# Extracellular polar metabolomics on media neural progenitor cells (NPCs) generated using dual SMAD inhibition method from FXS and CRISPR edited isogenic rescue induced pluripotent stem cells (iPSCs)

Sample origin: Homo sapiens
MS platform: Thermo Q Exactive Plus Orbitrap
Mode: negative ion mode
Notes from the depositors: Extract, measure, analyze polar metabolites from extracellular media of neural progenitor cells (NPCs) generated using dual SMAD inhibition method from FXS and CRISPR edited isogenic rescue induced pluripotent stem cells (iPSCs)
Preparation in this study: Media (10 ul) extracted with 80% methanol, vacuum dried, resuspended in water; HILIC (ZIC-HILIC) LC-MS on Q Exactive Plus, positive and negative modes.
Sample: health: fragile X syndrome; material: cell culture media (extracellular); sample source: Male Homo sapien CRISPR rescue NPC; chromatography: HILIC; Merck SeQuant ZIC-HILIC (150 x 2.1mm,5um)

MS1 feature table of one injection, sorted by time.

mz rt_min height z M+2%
100.003 10.90 7.9e4 - -
139.039 10.90 7.8e4 - -
155.045 10.90 7.0e4 - -
158.126 10.90 6.8e4 - -
221.104 10.90 5.9e4 - -
101.023 10.93 7.3e5 - -
75.007 10.93 6.1e5 - -
191.019 10.93 5.3e5 - -
238.891 10.93 1.2e5 - -
120.995 10.93 8.8e4 - -
165.066 10.93 7.9e4 - -
356.889 10.93 6.4e4 - -
96.956 10.95 4.9e5 - -
133.050 10.95 4.9e5 - -
211.073 10.95 1.2e5 - -
118.003 10.95 1.1e5 - -
199.073 10.95 1.1e5 - -
166.050 10.95 8.5e4 - -
172.051 10.95 8.3e4 - -
312.894 10.95 8.2e4 - -
150.041 10.95 7.4e4 - -
170.046 10.95 7.1e4 - -
180.033 10.95 6.3e4 - -
204.981 10.95 6.2e4 - -
249.089 10.95 5.9e4 - -
254.911 10.95 5.8e5 - -
254.919 10.95 1.2e5 - -
452.877 10.95 7.6e4 1 -
236.912 10.95 5.7e4 - -
330.892 10.97 7.1e5 1 14
248.080 10.97 1.9e5 - -
139.937 10.97 1.6e5 - -
408.870 10.97 1.4e5 1 -
174.946 10.97 1.2e5 - -
172.969 10.97 1.1e5 - -
274.897 10.97 9.3e4 - -
117.054 10.97 8.3e4 - -
334.864 10.97 8.3e4 - -
258.921 10.97 6.1e4 - -
332.969 10.97 5.9e4 - -
138.055 10.97 5.9e4 - -
426.880 10.98 3.0e5 1 16
260.873 10.98 8.0e4 - -
297.153 11.00 3.7e5 1 7
339.200 11.00 3.4e5 1 -
94.992 11.00 2.8e5 - -
336.899 11.00 1.8e5 1 17
109.941 11.00 1.2e5 - -
234.913 11.00 8.8e4 - -
314.889 11.00 8.5e4 - -
414.876 11.00 7.4e4 - -
562.858 11.00 4.2e5 1 26
388.892 11.00 2.5e5 1 12
466.869 11.00 2.2e5 1 20
474.843 11.00 1.5e5 1 23
411.090 11.00 1.5e5 1 -
544.847 11.00 1.4e5 1 19
396.865 11.00 1.4e5 1 -
640.835 11.00 1.3e5 1 -
485.134 11.00 1.2e5 1 9
259.013 11.00 1.2e5 - -
499.150 11.00 1.0e5 1 -
622.824 11.00 5.8e4 - -
210.931 11.02 4.3e5 - -
172.949 11.02 1.3e5 - -
209.934 11.02 1.1e5 - -
467.141 11.02 6.2e4 - -
175.024 11.02 5.8e4 - -
370.869 11.03 4.4e5 1 -
288.909 11.03 2.0e5 - -
430.836 11.03 1.0e5 - -
286.912 11.05 4.9e5 - -
124.006 11.05 1.1e5 - -
134.016 11.05 1.0e5 - -
287.912 11.05 7.2e4 - -
123.901 11.05 6.4e4 - -
91.029 11.07 6.3e5 - -
133.051 11.07 5.0e5 - -
172.949 11.07 1.3e5 - -
169.051 11.07 9.7e4 - -
172.051 11.07 9.6e4 - -
155.035 11.07 8.6e4 - -
110.043 11.07 7.4e4 - -
185.046 11.07 7.3e4 - -
366.886 11.07 6.7e4 - -
117.045 11.07 6.6e4 - -
141.066 11.07 5.8e4 - -
237.091 11.09 2.9e5 1 -
94.950 11.09 8.3e4 - -
352.858 11.09 6.6e4 - -
232.936 11.09 5.9e4 - -
311.902 11.12 2.7e5 - -
146.045 11.12 9.0e4 - -
281.108 11.12 6.9e4 - -
193.090 11.12 6.3e4 - -
172.965 11.14 1.3e5 - -
134.959 11.14 9.7e4 - -
212.937 11.14 6.1e4 - -
122.043 11.14 5.8e4 - -
312.899 11.17 1.9e5 - -
364.890 11.17 1.1e5 1 -
220.101 11.17 6.0e4 - -
180.957 11.17 5.8e4 - -
120.056 11.19 5.9e5 - -
89.013 11.19 1.4e5 - -
95.012 11.19 8.2e4 - -
188.093 11.19 7.5e4 - -
172.950 11.21 1.4e5 - -
156.954 11.21 7.9e4 - -
94.950 11.21 7.1e4 - -
212.057 11.21 6.8e4 - -
372.866 11.24 9.2e4 - -
252.930 11.24 7.2e4 - -
170.081 11.24 6.6e4 - -
209.934 11.24 6.1e4 - -
94.976 11.29 1.7e5 - -
218.068 11.29 7.3e4 - -
133.051 11.31 5.2e5 - -
158.071 11.31 9.9e4 - -
72.992 11.31 8.7e4 - -
215.093 11.31 7.5e4 - -
176.082 11.31 7.5e4 - -
165.040 11.31 6.9e4 - -
165.066 11.31 6.6e4 - -
137.046 11.31 5.8e4 - -
74.989 11.31 5.8e4 - -
93.033 11.33 5.4e5 - -
234.921 11.33 5.0e5 - -
294.889 11.33 2.8e5 - -
172.964 11.33 1.1e5 - -
136.935 11.33 7.3e4 - -
104.024 11.33 6.9e4 - -
228.915 11.33 6.8e4 - -
232.937 11.33 6.1e4 - -
95.060 11.33 6.0e4 - -
172.969 11.36 1.3e5 - -
175.953 11.36 8.7e4 - -
146.045 11.38 8.5e4 - -
156.954 11.38 6.8e4 - -
103.998 11.38 5.7e4 - -
293.891 11.43 3.8e5 - -
131.081 11.43 2.0e5 - -
94.976 11.43 1.9e5 - -
123.901 11.43 7.4e4 - -
158.126 11.43 6.9e4 - -
180.957 11.43 6.8e4 - -
110.043 11.46 1.3e5 - -
76.003 11.46 1.2e5 - -
100.003 11.46 8.3e4 - -
141.066 11.46 7.1e4 - -
96.044 11.46 5.9e4 - -
159.067 11.48 7.0e5 - -
175.062 11.48 6.5e5 - -
147.067 11.48 6.5e5 - -
186.078 11.48 5.9e5 - -
162.066 11.48 5.5e5 - -
189.077 11.48 5.4e5 - -
150.066 11.48 5.3e5 - -
93.008 11.48 5.2e5 - -
93.033 11.48 5.2e5 - -
108.019 11.48 5.2e5 - -
149.046 11.48 5.0e5 - -
187.062 11.48 4.7e5 - -
124.050 11.48 4.6e5 - -
119.024 11.48 4.5e5 - -
160.051 11.48 4.4e5 - -
144.056 11.48 4.4e5 - -
202.073 11.48 4.4e5 - -
173.046 11.48 4.4e5 - -
146.035 11.48 4.3e5 - -
172.062 11.48 4.3e5 - -
198.078 11.48 4.0e5 - -
110.035 11.48 3.9e5 - -
177.077 11.48 3.8e5 - -
116.024 11.48 3.6e5 - -
146.071 11.48 3.2e5 - -
173.082 11.48 3.1e5 - -
184.062 11.48 3.0e5 - -
201.078 11.48 3.0e5 - -
190.073 11.48 3.0e5 - -
158.046 11.48 2.9e5 - -
214.073 11.48 2.9e5 - -
164.046 11.48 2.7e5 - -
150.030 11.48 2.7e5 - -
120.019 11.48 2.6e5 - -
210.078 11.48 2.6e5 - -
135.030 11.48 2.5e5 - -
152.045 11.48 2.5e5 - -
138.066 11.48 2.5e5 - -
135.055 11.48 2.5e5 - -
228.089 11.48 2.4e5 - -
191.057 11.48 2.3e5 - -
213.089 11.48 2.3e5 - -
225.089 11.48 2.3e5 1 21
188.057 11.48 2.3e5 - -
156.056 11.48 2.2e5 - -
185.082 11.48 2.2e5 - -
166.061 11.48 2.2e5 - -
147.030 11.48 2.1e5 - -
183.067 11.48 2.1e5 - -
